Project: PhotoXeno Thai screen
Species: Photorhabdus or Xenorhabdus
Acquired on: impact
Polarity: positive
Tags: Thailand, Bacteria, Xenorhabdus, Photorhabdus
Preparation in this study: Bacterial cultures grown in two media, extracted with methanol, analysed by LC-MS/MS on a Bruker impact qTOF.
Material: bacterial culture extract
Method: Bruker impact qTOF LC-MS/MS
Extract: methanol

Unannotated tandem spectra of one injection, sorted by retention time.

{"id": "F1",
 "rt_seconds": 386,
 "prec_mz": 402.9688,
 "data": [[100.110, 77], [129.101, 73], [156.101, 29], [202.191, 20], [318.899, 32], [385.292, 26], [391.291, 31], [396.965, 109], [397.299, 91], [402.969, 999]]}

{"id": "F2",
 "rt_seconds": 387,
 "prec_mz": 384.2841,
 "data": [[129.102, 999], [175.108, 290], [257.196, 173], [308.896, 259], [312.288, 190], [377.953, 191], [378.289, 754], [378.956, 233], [380.289, 277], [382.285, 192]]}

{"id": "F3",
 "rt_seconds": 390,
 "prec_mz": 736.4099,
 "data": [[102.067, 139], [124.079, 139], [133.085, 999], [155.098, 153], [177.111, 345], [199.125, 155], [221.139, 181], [243.151, 100], [265.165, 117], [736.411, 230]]}

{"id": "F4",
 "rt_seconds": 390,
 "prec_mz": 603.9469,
 "data": [[129.101, 417], [133.085, 999], [177.111, 327], [315.169, 488], [333.181, 349], [432.248, 692], [433.253, 245], [441.843, 350], [442.344, 342], [603.948, 730]]}

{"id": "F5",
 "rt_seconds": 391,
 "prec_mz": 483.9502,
 "data": [[133.086, 272], [177.112, 233], [315.171, 278], [326.245, 313], [340.258, 268], [398.297, 452], [398.968, 246], [432.251, 323], [441.841, 999], [442.343, 588]]}

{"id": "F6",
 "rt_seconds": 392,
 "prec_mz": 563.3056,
 "data": [[132.065, 222], [185.164, 69], [202.086, 234], [220.097, 103], [315.170, 999], [316.173, 183], [333.181, 536], [334.184, 109], [432.249, 212], [435.842, 67]]}

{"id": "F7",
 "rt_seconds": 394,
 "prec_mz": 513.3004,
 "data": [[124.080, 158], [133.085, 800], [146.094, 188], [155.099, 211], [166.090, 244], [177.112, 557], [188.104, 207], [221.138, 270], [435.841, 999], [436.343, 430]]}

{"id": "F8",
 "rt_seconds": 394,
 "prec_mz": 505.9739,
 "data": [[102.066, 535], [124.080, 460], [133.085, 959], [146.093, 245], [155.099, 649], [177.112, 547], [199.124, 350], [221.138, 320], [435.841, 999], [436.343, 516]]}

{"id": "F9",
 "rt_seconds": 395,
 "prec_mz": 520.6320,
 "data": [[102.066, 502], [124.080, 371], [133.085, 999], [146.093, 271], [155.098, 578], [177.112, 838], [199.125, 421], [221.138, 441], [243.152, 227], [435.841, 456]]}

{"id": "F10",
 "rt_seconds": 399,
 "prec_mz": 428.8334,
 "data": [[100.111, 999], [128.106, 198], [129.102, 234], [156.101, 206], [227.175, 73], [275.207, 78], [354.275, 104], [410.298, 92], [426.344, 108], [428.833, 349]]}

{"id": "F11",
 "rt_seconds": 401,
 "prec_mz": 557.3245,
 "data": [[102.066, 287], [124.080, 436], [133.085, 999], [144.077, 271], [166.090, 335], [177.112, 804], [188.103, 297], [221.139, 331], [428.835, 317], [555.280, 642]]}

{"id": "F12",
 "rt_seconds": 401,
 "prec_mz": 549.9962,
 "data": [[102.066, 408], [124.080, 463], [133.085, 999], [146.093, 308], [155.098, 390], [168.107, 219], [177.112, 832], [199.124, 252], [221.138, 443], [265.164, 186]]}

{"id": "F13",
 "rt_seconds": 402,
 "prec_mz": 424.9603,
 "data": [[100.111, 343], [129.102, 58], [156.101, 51], [368.291, 81], [404.294, 167], [404.961, 62], [410.297, 999], [410.966, 294], [411.300, 85], [424.960, 440]]}

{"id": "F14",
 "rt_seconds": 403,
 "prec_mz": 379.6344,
 "data": [[97.100, 157], [129.102, 777], [257.197, 241], [294.892, 284], [295.226, 196], [367.955, 218], [373.962, 999], [374.297, 401], [376.779, 318], [377.280, 168]]}

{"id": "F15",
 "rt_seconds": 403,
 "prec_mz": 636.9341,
 "data": [[129.101, 56], [133.085, 75], [445.303, 78], [445.806, 40], [614.941, 999], [615.444, 636], [615.944, 288], [616.446, 76], [632.961, 68], [636.937, 69]]}

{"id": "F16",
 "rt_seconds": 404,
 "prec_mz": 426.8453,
 "data": [[100.111, 999], [128.106, 290], [129.102, 123], [156.101, 324], [199.180, 88], [227.176, 86], [354.275, 176], [404.293, 89], [410.297, 436], [410.965, 168]]}

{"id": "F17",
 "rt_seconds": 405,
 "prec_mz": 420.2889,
 "data": [[100.111, 95], [129.101, 130], [399.955, 197], [400.288, 91], [404.293, 81], [405.960, 999], [406.294, 396], [409.960, 86], [410.297, 542], [420.289, 508]]}

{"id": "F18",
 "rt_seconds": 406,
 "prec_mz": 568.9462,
 "data": [[102.067, 231], [117.090, 133], [124.079, 315], [129.101, 354], [133.085, 644], [144.078, 142], [146.094, 187], [166.090, 163], [177.112, 546], [568.945, 999]]}

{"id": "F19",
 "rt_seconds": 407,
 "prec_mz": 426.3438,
 "data": [[100.111, 999], [128.106, 299], [129.102, 137], [156.101, 339], [199.180, 148], [227.175, 121], [354.275, 374], [371.313, 124], [410.297, 146], [426.344, 208]]}

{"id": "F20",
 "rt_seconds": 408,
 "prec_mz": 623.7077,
 "data": [[102.066, 267], [124.080, 410], [133.085, 999], [146.093, 251], [155.099, 445], [177.112, 766], [199.125, 385], [221.138, 479], [243.151, 200], [265.164, 202]]}

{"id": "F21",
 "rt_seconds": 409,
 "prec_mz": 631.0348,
 "data": [[102.066, 213], [124.080, 209], [133.085, 999], [144.076, 228], [166.090, 340], [177.112, 688], [188.103, 309], [210.117, 209], [221.139, 300], [448.849, 282]]}

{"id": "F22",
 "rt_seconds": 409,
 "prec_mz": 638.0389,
 "data": [[102.066, 280], [124.080, 275], [133.085, 999], [146.093, 210], [155.098, 381], [177.112, 752], [199.125, 333], [221.138, 421], [243.151, 192], [265.164, 171]]}

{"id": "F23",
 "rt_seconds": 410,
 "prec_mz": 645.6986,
 "data": [[124.080, 231], [133.085, 999], [144.076, 343], [155.099, 321], [166.090, 344], [177.112, 601], [188.104, 408], [210.116, 242], [221.138, 373], [243.151, 258]]}

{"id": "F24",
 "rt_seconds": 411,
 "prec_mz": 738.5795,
 "data": [[100.110, 861], [129.101, 325], [133.085, 322], [224.164, 336], [368.291, 999], [369.293, 216], [448.850, 511], [449.350, 319], [495.390, 851], [496.393, 218]]}

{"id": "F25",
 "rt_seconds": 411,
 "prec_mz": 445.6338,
 "data": [[129.102, 728], [257.196, 243], [338.305, 274], [382.961, 289], [429.968, 255], [434.303, 293], [439.844, 999], [440.345, 614], [441.842, 329], [442.343, 360]]}

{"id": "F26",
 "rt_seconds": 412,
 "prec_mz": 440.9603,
 "data": [[129.101, 999], [243.181, 359], [275.208, 538], [406.298, 450], [424.961, 518], [425.293, 525], [426.296, 435], [429.967, 470], [430.300, 391], [432.836, 415]]}

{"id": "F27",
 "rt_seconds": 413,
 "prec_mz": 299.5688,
 "data": [[95.084, 189], [101.106, 91], [129.069, 98], [129.102, 999], [130.086, 127], [147.113, 157], [257.197, 297], [266.203, 232], [274.878, 88], [275.209, 232]]}

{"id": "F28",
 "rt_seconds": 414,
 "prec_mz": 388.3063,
 "data": [[129.101, 134], [233.165, 38], [294.892, 53], [369.125, 42], [376.779, 39], [382.303, 106], [382.968, 48], [385.292, 253], [385.794, 107], [388.306, 999]]}

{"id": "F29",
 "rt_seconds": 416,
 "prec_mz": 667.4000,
 "data": [[102.066, 218], [124.080, 427], [133.085, 999], [146.093, 240], [155.098, 394], [177.113, 565], [221.139, 303], [418.971, 199], [581.952, 219], [627.946, 200]]}

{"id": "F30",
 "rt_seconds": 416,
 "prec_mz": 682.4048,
 "data": [[133.085, 999], [155.097, 279], [177.112, 482], [221.138, 339], [326.243, 676], [340.260, 369], [418.970, 348], [419.302, 292], [439.327, 442], [453.343, 750]]}

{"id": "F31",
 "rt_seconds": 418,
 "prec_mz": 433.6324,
 "data": [[100.111, 338], [129.101, 62], [241.191, 48], [368.290, 111], [412.966, 115], [413.298, 109], [414.967, 65], [418.969, 999], [419.303, 737], [419.973, 80]]}

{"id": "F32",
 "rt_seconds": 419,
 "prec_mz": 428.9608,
 "data": [[100.111, 335], [129.101, 125], [368.290, 128], [408.295, 143], [412.965, 137], [414.297, 926], [414.966, 330], [418.969, 999], [419.304, 468], [428.961, 316]]}

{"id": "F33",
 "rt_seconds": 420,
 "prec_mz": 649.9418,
 "data": [[133.085, 506], [413.181, 234], [512.249, 147], [530.260, 166], [574.946, 267], [575.446, 178], [581.953, 305], [627.948, 999], [628.451, 667], [628.950, 229]]}

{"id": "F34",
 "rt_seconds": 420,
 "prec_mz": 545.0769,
 "data": [[102.066, 433], [124.080, 506], [133.085, 999], [146.093, 343], [155.098, 348], [168.107, 147], [177.112, 588], [199.125, 305], [221.138, 347], [243.151, 133]]}

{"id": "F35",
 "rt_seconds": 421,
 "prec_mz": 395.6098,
 "data": [[104.052, 397], [116.070, 236], [130.064, 185], [133.032, 179], [144.065, 398], [150.058, 999], [159.092, 300], [263.142, 191], [270.124, 252], [288.135, 142]]}

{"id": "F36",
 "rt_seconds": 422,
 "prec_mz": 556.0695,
 "data": [[102.066, 381], [124.080, 453], [133.085, 999], [146.093, 364], [155.098, 368], [168.107, 138], [177.112, 700], [199.125, 282], [221.138, 344], [243.151, 149]]}

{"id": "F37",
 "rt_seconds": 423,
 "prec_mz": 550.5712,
 "data": [[116.069, 73], [133.085, 112], [177.113, 75], [315.170, 997], [316.173, 263], [333.181, 830], [334.184, 224], [404.254, 87], [432.249, 999], [433.252, 323]]}

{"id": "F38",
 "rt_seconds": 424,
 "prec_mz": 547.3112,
 "data": [[116.070, 162], [185.165, 65], [192.102, 70], [202.086, 268], [220.097, 101], [315.170, 999], [316.174, 190], [333.181, 478], [334.184, 89], [432.249, 180]]}

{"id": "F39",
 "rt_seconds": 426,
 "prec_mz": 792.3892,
 "data": [[133.085, 778], [159.092, 284], [166.090, 288], [177.113, 468], [315.171, 532], [333.181, 515], [413.181, 999], [431.192, 289], [432.250, 614], [512.248, 689]]}

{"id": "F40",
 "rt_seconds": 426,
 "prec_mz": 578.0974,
 "data": [[102.066, 482], [124.080, 428], [133.085, 999], [146.093, 334], [155.098, 431], [177.113, 644], [221.139, 312], [304.154, 315], [432.249, 445], [435.824, 410]]}

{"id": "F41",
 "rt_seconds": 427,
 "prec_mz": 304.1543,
 "data": [[115.053, 138], [128.061, 108], [129.069, 999], [129.101, 36], [130.072, 101], [132.080, 78], [133.064, 250], [157.064, 96], [174.091, 34], [192.102, 57]]}

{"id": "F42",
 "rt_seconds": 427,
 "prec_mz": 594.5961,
 "data": [[102.066, 435], [124.080, 526], [133.085, 999], [146.093, 276], [155.099, 326], [177.112, 656], [199.125, 258], [221.139, 349], [435.824, 510], [436.324, 226]]}

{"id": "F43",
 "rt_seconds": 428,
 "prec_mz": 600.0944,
 "data": [[102.066, 431], [124.080, 529], [133.085, 999], [146.093, 360], [155.099, 413], [168.107, 200], [177.112, 657], [199.125, 365], [221.138, 388], [243.152, 213]]}

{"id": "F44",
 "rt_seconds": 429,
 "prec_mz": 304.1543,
 "data": [[105.069, 24], [115.053, 142], [128.061, 97], [129.069, 999], [130.072, 94], [132.080, 79], [133.064, 244], [157.064, 104], [175.076, 26], [192.102, 42]]}

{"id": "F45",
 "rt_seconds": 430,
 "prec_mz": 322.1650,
 "data": [[115.053, 122], [128.061, 56], [129.069, 999], [130.073, 96], [132.080, 61], [133.064, 236], [134.068, 26], [157.065, 139], [175.075, 50], [192.102, 53]]}

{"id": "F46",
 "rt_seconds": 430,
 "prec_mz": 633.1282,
 "data": [[102.066, 341], [124.080, 416], [133.085, 999], [146.093, 310], [155.099, 364], [168.107, 161], [177.112, 662], [199.125, 304], [221.138, 363], [265.165, 176]]}

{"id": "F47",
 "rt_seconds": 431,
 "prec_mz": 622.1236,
 "data": [[102.066, 340], [124.080, 471], [133.085, 991], [146.093, 323], [155.098, 305], [177.112, 617], [199.125, 248], [221.138, 322], [243.151, 203], [304.154, 999]]}

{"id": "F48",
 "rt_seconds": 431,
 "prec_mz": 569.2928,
 "data": [[102.066, 269], [124.079, 161], [129.069, 206], [129.101, 223], [133.085, 340], [144.077, 109], [177.112, 185], [304.154, 248], [472.242, 184], [569.294, 999]]}

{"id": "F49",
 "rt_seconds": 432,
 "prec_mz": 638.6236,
 "data": [[102.066, 335], [124.080, 275], [133.085, 763], [146.093, 239], [155.099, 257], [177.112, 452], [188.103, 189], [199.125, 177], [221.138, 250], [304.154, 999]]}

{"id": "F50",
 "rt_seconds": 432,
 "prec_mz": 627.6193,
 "data": [[102.066, 259], [124.080, 327], [133.085, 560], [144.076, 140], [146.093, 176], [177.112, 340], [221.138, 139], [304.155, 999], [305.159, 157], [322.164, 212]]}

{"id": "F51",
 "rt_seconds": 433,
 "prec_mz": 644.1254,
 "data": [[102.067, 225], [124.080, 387], [133.085, 807], [146.093, 259], [155.099, 233], [177.112, 519], [199.125, 246], [221.138, 311], [304.155, 999], [305.158, 184]]}

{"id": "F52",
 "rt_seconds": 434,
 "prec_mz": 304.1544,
 "data": [[95.084, 39], [115.053, 138], [128.061, 88], [129.069, 999], [129.101, 91], [130.072, 91], [132.080, 44], [133.064, 233], [157.065, 117], [175.075, 31]]}

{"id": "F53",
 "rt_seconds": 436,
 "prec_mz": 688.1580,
 "data": [[102.066, 279], [124.080, 324], [133.086, 999], [146.093, 257], [155.099, 289], [177.112, 620], [199.125, 327], [221.138, 371], [243.151, 167], [265.164, 178]]}

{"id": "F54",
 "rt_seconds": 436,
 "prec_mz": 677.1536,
 "data": [[102.066, 266], [124.080, 350], [133.085, 999], [144.076, 182], [146.093, 233], [155.098, 346], [177.112, 557], [199.126, 185], [221.139, 379], [265.166, 171]]}

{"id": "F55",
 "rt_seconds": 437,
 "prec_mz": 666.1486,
 "data": [[102.066, 452], [124.080, 418], [133.085, 999], [146.093, 353], [155.099, 295], [177.113, 754], [221.139, 279], [329.182, 248], [342.201, 403], [344.147, 733]]}

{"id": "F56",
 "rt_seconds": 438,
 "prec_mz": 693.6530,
 "data": [[102.066, 318], [124.080, 444], [133.085, 999], [146.093, 251], [155.099, 211], [177.112, 740], [188.103, 213], [221.138, 302], [690.351, 453], [691.355, 260]]}

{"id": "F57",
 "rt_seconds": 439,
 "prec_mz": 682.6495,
 "data": [[102.067, 307], [124.080, 320], [133.085, 999], [144.075, 217], [146.093, 235], [155.098, 287], [168.107, 207], [177.112, 665], [199.125, 236], [221.138, 296]]}

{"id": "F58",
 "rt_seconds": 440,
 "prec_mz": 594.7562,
 "data": [[102.066, 430], [124.080, 474], [133.085, 999], [146.093, 346], [155.098, 343], [168.107, 186], [177.112, 595], [199.125, 232], [221.138, 330], [243.152, 150]]}

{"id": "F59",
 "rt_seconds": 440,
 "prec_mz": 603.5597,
 "data": [[102.066, 426], [124.080, 515], [133.085, 999], [146.093, 360], [155.098, 310], [166.090, 128], [168.107, 171], [177.112, 600], [199.125, 212], [221.138, 307]]}

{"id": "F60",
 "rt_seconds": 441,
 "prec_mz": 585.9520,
 "data": [[102.066, 402], [124.080, 502], [133.085, 999], [146.093, 374], [155.099, 315], [168.107, 204], [177.112, 655], [199.126, 208], [221.138, 305], [265.165, 156]]}

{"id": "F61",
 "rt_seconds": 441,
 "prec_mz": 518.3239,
 "data": [[102.066, 910], [124.080, 629], [129.102, 192], [133.085, 999], [144.077, 230], [146.093, 244], [147.113, 167], [155.099, 126], [177.113, 330], [518.325, 208]]}

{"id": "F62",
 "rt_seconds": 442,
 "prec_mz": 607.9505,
 "data": [[102.066, 427], [124.080, 483], [133.085, 999], [146.093, 326], [155.099, 319], [168.107, 176], [177.112, 647], [199.126, 221], [221.139, 323], [265.164, 133]]}

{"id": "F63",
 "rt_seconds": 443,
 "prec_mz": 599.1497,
 "data": [[102.066, 415], [124.080, 532], [133.085, 999], [146.093, 369], [155.098, 286], [166.090, 132], [168.107, 158], [177.112, 614], [199.125, 203], [221.139, 265]]}

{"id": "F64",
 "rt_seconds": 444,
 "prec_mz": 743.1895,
 "data": [[102.066, 260], [124.080, 268], [133.086, 999], [144.077, 289], [146.094, 386], [155.099, 393], [166.091, 274], [177.112, 704], [188.104, 257], [221.138, 422]]}

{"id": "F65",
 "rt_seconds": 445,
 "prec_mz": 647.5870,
 "data": [[102.066, 405], [124.080, 513], [133.085, 999], [146.093, 333], [155.098, 356], [168.107, 230], [177.112, 664], [199.125, 254], [221.139, 329], [243.151, 161]]}

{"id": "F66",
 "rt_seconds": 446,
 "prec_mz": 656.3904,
 "data": [[102.066, 391], [124.080, 517], [133.085, 999], [146.093, 372], [155.099, 335], [166.090, 180], [168.107, 213], [177.112, 659], [199.125, 242], [221.139, 345]]}

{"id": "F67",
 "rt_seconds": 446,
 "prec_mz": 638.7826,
 "data": [[102.066, 371], [124.080, 514], [133.085, 999], [146.093, 404], [155.099, 372], [168.107, 196], [177.112, 648], [199.125, 199], [221.138, 329], [243.151, 173]]}

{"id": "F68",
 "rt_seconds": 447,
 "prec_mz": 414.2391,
 "data": [[100.038, 105], [122.060, 86], [129.102, 111], [130.064, 999], [132.102, 83], [154.085, 262], [170.061, 87], [312.043, 123], [313.127, 79], [335.139, 223]]}

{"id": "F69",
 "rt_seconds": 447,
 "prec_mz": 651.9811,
 "data": [[102.066, 415], [124.080, 569], [133.085, 999], [146.093, 374], [155.098, 357], [168.107, 235], [177.112, 623], [199.125, 271], [221.138, 327], [243.152, 172]]}

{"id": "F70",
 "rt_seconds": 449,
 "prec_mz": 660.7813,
 "data": [[102.066, 511], [124.080, 544], [133.085, 999], [146.093, 395], [155.098, 326], [168.107, 270], [177.112, 585], [221.139, 324], [326.244, 187], [439.327, 214]]}

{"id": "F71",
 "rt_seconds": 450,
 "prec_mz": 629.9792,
 "data": [[102.066, 497], [124.080, 465], [133.085, 999], [146.093, 331], [155.098, 323], [177.112, 586], [199.126, 186], [221.139, 311], [384.803, 699], [385.303, 317]]}

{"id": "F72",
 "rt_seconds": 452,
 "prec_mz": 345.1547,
 "data": [[95.085, 20], [100.111, 20], [105.054, 47], [114.090, 32], [129.102, 129], [131.069, 39], [155.070, 999], [156.073, 72], [173.081, 202], [174.083, 21]]}

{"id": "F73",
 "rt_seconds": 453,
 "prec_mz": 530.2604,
 "data": [[102.066, 891], [124.080, 669], [129.102, 86], [133.085, 999], [144.076, 162], [146.093, 249], [155.098, 141], [166.090, 109], [168.107, 91], [177.113, 251]]}

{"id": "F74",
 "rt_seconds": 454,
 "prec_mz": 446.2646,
 "data": [[95.084, 139], [129.102, 999], [244.003, 117], [257.197, 94], [334.899, 98], [381.259, 122], [422.311, 206], [428.313, 213], [428.983, 145], [436.790, 115]]}

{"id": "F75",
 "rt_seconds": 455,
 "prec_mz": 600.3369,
 "data": [[102.066, 691], [124.080, 607], [133.085, 999], [144.077, 181], [146.093, 323], [155.099, 146], [166.089, 121], [168.107, 94], [177.112, 344], [188.103, 78]]}

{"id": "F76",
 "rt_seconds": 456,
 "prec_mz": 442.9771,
 "data": [[102.067, 65], [129.101, 62], [422.308, 107], [422.975, 74], [424.310, 91], [428.313, 999], [428.982, 312], [429.317, 95], [441.298, 73], [442.976, 447]]}

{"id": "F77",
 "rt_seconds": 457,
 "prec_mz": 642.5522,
 "data": [[102.066, 381], [124.080, 441], [133.085, 999], [146.093, 352], [155.099, 270], [166.090, 173], [168.107, 189], [177.112, 623], [199.125, 181], [221.138, 286]]}

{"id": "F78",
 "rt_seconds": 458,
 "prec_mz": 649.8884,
 "data": [[102.066, 444], [124.080, 456], [133.085, 999], [146.093, 383], [155.098, 264], [166.090, 168], [168.107, 198], [177.112, 632], [199.125, 200], [221.138, 282]]}

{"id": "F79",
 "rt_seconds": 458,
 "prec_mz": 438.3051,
 "data": [[102.066, 108], [129.102, 208], [417.971, 178], [418.307, 113], [423.975, 999], [424.310, 387], [427.975, 110], [428.312, 564], [436.313, 228], [438.302, 891]]}

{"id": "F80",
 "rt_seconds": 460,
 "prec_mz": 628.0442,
 "data": [[102.066, 410], [124.079, 510], [133.085, 999], [144.076, 197], [146.093, 404], [155.099, 291], [168.107, 235], [177.112, 632], [199.125, 231], [221.139, 251]]}

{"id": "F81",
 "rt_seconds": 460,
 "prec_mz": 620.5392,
 "data": [[102.066, 499], [124.080, 625], [133.085, 999], [146.093, 400], [155.098, 285], [168.107, 239], [177.112, 630], [188.103, 188], [199.125, 211], [221.138, 289]]}

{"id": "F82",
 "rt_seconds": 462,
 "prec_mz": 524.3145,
 "data": [[102.066, 585], [104.052, 366], [124.080, 464], [129.101, 344], [130.085, 519], [133.085, 607], [147.112, 999], [177.113, 261], [246.185, 752], [524.315, 831]]}

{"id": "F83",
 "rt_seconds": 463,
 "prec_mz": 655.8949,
 "data": [[102.066, 685], [124.080, 531], [133.085, 999], [144.076, 213], [146.093, 295], [166.090, 185], [177.112, 321], [225.123, 166], [329.182, 147], [342.203, 168]]}

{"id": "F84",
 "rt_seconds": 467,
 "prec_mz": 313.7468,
 "data": [[95.084, 254], [109.100, 80], [129.101, 999], [130.086, 166], [147.113, 225], [257.196, 81], [258.180, 85], [275.208, 339], [304.741, 178], [313.746, 290]]}

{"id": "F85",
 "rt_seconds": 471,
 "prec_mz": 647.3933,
 "data": [[102.066, 584], [124.080, 598], [133.085, 999], [144.077, 185], [146.093, 353], [155.098, 148], [166.090, 176], [168.106, 106], [177.112, 347], [188.102, 110]]}

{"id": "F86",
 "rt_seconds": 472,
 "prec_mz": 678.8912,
 "data": [[102.066, 579], [124.080, 621], [133.085, 999], [146.093, 465], [177.112, 548], [253.155, 447], [271.166, 302], [329.182, 549], [370.233, 670], [501.272, 275]]}

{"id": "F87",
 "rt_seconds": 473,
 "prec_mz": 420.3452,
 "data": [[95.084, 86], [109.101, 58], [126.091, 60], [371.807, 54], [389.325, 248], [389.827, 90], [402.829, 77], [411.340, 999], [411.841, 479], [412.342, 127]]}

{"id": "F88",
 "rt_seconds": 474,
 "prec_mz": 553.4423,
 "data": [[100.111, 525], [102.066, 640], [117.090, 147], [124.080, 624], [133.085, 999], [146.093, 381], [155.098, 240], [168.107, 142], [177.112, 441], [368.290, 416]]}

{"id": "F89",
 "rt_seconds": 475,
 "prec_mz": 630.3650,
 "data": [[102.066, 616], [117.090, 164], [124.080, 619], [133.085, 999], [146.093, 354], [155.099, 264], [168.107, 173], [177.112, 521], [199.126, 148], [221.139, 192]]}

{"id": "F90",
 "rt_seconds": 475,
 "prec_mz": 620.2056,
 "data": [[102.066, 478], [117.090, 193], [124.080, 654], [133.085, 999], [146.093, 471], [155.099, 322], [168.107, 225], [177.112, 583], [199.125, 250], [221.138, 290]]}

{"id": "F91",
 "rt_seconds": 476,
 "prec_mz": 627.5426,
 "data": [[102.066, 460], [117.090, 189], [124.080, 513], [133.085, 999], [146.093, 438], [155.099, 321], [168.107, 210], [177.113, 674], [199.125, 208], [221.138, 271]]}

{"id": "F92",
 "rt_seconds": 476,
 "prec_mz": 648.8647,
 "data": [[102.066, 725], [117.090, 197], [124.080, 623], [133.085, 999], [144.076, 188], [146.093, 296], [155.099, 215], [166.090, 123], [168.107, 144], [177.112, 332]]}

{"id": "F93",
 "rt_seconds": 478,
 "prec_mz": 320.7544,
 "data": [[95.084, 157], [109.101, 133], [120.080, 125], [129.102, 999], [130.086, 230], [147.112, 277], [275.208, 470], [311.747, 269], [312.250, 133], [320.755, 469]]}

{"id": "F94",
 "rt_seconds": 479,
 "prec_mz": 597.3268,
 "data": [[102.066, 736], [117.090, 178], [124.080, 540], [133.085, 999], [144.076, 130], [146.093, 247], [155.098, 122], [177.112, 340], [315.170, 439], [333.181, 235]]}

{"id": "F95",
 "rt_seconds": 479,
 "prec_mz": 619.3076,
 "data": [[102.066, 786], [117.090, 172], [124.080, 599], [133.085, 999], [144.076, 170], [146.093, 300], [177.112, 366], [263.139, 250], [264.142, 167], [619.310, 153]]}

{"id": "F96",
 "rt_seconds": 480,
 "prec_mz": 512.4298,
 "data": [[102.066, 880], [124.080, 682], [129.101, 328], [133.086, 999], [144.076, 283], [146.094, 277], [155.098, 289], [177.112, 457], [241.156, 277], [512.430, 791]]}

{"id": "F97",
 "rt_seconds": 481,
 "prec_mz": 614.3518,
 "data": [[102.066, 679], [117.090, 154], [124.080, 640], [133.085, 999], [144.076, 150], [146.093, 271], [155.098, 159], [177.112, 358], [263.139, 630], [402.202, 123]]}

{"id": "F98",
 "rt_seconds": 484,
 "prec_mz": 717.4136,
 "data": [[102.066, 537], [120.079, 332], [124.080, 631], [133.085, 999], [144.076, 237], [146.093, 354], [177.112, 416], [245.186, 289], [356.161, 221], [374.172, 199]]}

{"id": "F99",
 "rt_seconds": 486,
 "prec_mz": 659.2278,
 "data": [[102.066, 617], [117.090, 180], [124.080, 504], [133.085, 999], [144.076, 186], [146.093, 300], [155.099, 150], [166.090, 152], [168.106, 134], [177.112, 359]]}

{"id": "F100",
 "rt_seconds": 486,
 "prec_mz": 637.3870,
 "data": [[102.066, 665], [117.089, 145], [124.080, 617], [133.085, 999], [144.076, 174], [146.093, 386], [155.099, 163], [166.090, 117], [168.106, 83], [177.112, 330]]}

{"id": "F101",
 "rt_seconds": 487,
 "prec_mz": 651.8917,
 "data": [[102.066, 854], [117.090, 218], [124.080, 706], [133.085, 999], [144.076, 156], [146.093, 341], [155.099, 177], [166.091, 135], [168.107, 118], [177.112, 392]]}

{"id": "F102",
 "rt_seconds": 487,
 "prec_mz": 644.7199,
 "data": [[102.066, 774], [117.090, 139], [124.080, 718], [133.085, 999], [144.076, 158], [146.093, 342], [155.099, 185], [168.107, 114], [177.112, 353], [188.104, 96]]}

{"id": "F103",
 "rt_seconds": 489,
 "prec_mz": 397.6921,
 "data": [[130.064, 136], [284.117, 46], [318.146, 56], [327.153, 55], [341.150, 256], [341.652, 80], [375.680, 32], [376.684, 32], [388.688, 77], [397.691, 999]]}

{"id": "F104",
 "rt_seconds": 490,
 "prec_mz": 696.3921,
 "data": [[102.067, 742], [124.080, 555], [133.085, 999], [146.093, 313], [155.098, 249], [177.111, 491], [279.134, 714], [315.170, 623], [333.181, 338], [432.249, 292]]}

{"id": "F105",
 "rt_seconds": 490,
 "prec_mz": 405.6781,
 "data": [[126.054, 202], [130.064, 724], [132.065, 595], [132.101, 150], [170.060, 185], [304.119, 321], [326.134, 796], [327.133, 139], [382.674, 200], [405.677, 999]]}

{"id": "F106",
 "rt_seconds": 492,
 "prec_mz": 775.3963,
 "data": [[102.066, 350], [117.091, 259], [124.079, 479], [133.085, 999], [146.093, 291], [155.098, 203], [166.090, 180], [168.106, 178], [177.112, 565], [221.139, 225]]}

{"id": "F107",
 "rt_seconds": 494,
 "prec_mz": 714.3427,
 "data": [[102.066, 81], [124.080, 82], [133.085, 164], [144.076, 42], [146.093, 54], [177.112, 72], [279.134, 68], [567.279, 181], [568.283, 60], [714.345, 999]]}

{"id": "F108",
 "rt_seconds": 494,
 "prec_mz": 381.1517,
 "data": [[120.080, 141], [129.101, 63], [130.065, 77], [195.063, 141], [209.079, 123], [262.134, 67], [281.099, 130], [295.115, 257], [365.661, 148], [381.152, 999]]}

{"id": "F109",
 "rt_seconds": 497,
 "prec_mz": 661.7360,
 "data": [[102.066, 605], [117.090, 185], [124.080, 436], [133.085, 999], [144.076, 182], [146.093, 283], [155.098, 136], [166.090, 171], [177.112, 411], [188.103, 124]]}

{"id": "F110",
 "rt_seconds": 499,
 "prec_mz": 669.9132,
 "data": [[102.066, 433], [124.080, 506], [133.085, 999], [146.093, 341], [155.098, 256], [177.112, 469], [253.155, 223], [329.182, 312], [370.233, 390], [483.317, 211]]}

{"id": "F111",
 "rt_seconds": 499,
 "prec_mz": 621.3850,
 "data": [[102.066, 733], [117.090, 190], [124.080, 584], [133.085, 999], [144.076, 233], [146.093, 245], [155.099, 141], [166.090, 207], [168.106, 139], [177.112, 374]]}

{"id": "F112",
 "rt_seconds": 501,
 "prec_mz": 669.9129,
 "data": [[102.066, 464], [117.090, 292], [124.080, 520], [133.085, 999], [146.093, 462], [155.098, 299], [177.112, 456], [253.155, 304], [329.182, 441], [370.233, 522]]}

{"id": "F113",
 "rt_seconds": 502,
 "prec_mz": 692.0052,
 "data": [[102.066, 488], [117.091, 151], [124.079, 565], [133.086, 999], [144.076, 149], [146.093, 267], [166.089, 156], [177.112, 392], [279.134, 237], [688.888, 155]]}

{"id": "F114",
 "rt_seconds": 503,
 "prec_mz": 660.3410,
 "data": [[102.066, 639], [117.090, 216], [124.080, 580], [133.085, 999], [144.076, 207], [146.093, 294], [166.090, 190], [177.112, 410], [188.104, 140], [263.140, 372]]}

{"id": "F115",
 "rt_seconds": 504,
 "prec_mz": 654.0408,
 "data": [[102.066, 584], [117.090, 183], [124.080, 535], [133.085, 999], [144.076, 190], [146.093, 278], [155.099, 141], [166.090, 161], [168.107, 107], [177.112, 342]]}

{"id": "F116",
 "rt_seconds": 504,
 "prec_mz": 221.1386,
 "data": [[95.083, 213], [107.046, 195], [115.052, 142], [117.070, 174], [118.040, 181], [122.990, 149], [127.978, 170], [143.070, 241], [144.081, 999], [149.015, 135]]}

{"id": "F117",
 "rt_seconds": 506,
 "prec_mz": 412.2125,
 "data": [[95.085, 61], [124.036, 77], [139.023, 71], [168.027, 91], [188.036, 169], [250.104, 81], [321.190, 147], [348.214, 856], [349.217, 134], [412.213, 999]]}

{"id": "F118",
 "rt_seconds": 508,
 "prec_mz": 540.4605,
 "data": [[102.066, 775], [117.090, 125], [124.080, 596], [133.085, 999], [144.075, 146], [146.093, 228], [155.099, 154], [168.106, 93], [177.112, 324], [540.460, 173]]}
